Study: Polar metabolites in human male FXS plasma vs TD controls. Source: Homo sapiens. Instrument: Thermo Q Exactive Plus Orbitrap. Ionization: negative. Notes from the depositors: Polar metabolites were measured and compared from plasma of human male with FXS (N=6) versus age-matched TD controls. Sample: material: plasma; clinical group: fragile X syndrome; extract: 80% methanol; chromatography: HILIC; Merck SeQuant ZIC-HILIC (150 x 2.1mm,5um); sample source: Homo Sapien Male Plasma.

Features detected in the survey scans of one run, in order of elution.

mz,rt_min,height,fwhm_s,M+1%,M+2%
141.030,15.76,9.1e4,13,-,-
174.041,15.76,7.8e4,17,-,-
485.880,15.83,2.2e5,106,-,-
172.949,15.86,9.3e4,12,-,-
172.949,15.88,8.5e4,19,-,-
72.008,15.88,7.0e4,30,-,-
89.036,15.88,6.7e4,26,-,-
150.055,15.88,6.4e4,6,-,-
94.003,15.91,2.7e5,14,-,-
97.003,15.91,1.0e5,14,-,-
149.054,15.91,9.5e4,26,-,-
94.040,15.91,8.9e4,16,-,-
104.024,15.91,8.8e4,16,-,-
141.030,15.91,8.8e4,33,-,-
182.056,15.91,8.0e4,16,-,-
207.088,15.91,8.0e4,25,-,-
117.055,15.91,7.6e4,255,-,-
109.003,15.91,7.5e4,7,-,-
123.038,15.91,7.2e4,16,-,-
188.093,15.91,6.9e4,28,-,-
84.019,15.93,1.1e5,14,-,-
136.014,15.93,7.0e4,16,-,-
544.848,15.93,9.2e4,107,33,-
563.858,15.93,7.1e4,110,-,-
95.060,15.95,7.1e4,12,-,-
115.014,15.98,8.3e4,28,-,-
137.054,15.98,6.5e4,10,-,-
466.870,16.03,1.7e5,108,-,-
486.878,16.03,1.6e5,92,-,-
131.035,16.05,7.0e5,10,-,-
84.027,16.05,6.5e4,7,-,-
640.836,16.06,6.3e4,99,39,30
562.858,16.07,2.3e5,103,-,-
180.041,16.22,6.4e4,14,-,-
118.004,16.24,9.4e4,16,-,-
97.003,16.24,8.0e4,19,-,-
192.077,16.24,7.9e4,33,-,-
182.046,16.24,7.5e4,16,-,-
144.019,16.24,7.3e4,10,-,-
123.038,16.24,6.7e4,12,-,-
188.093,16.24,6.6e4,23,-,-
207.088,16.27,6.9e4,19,-,-
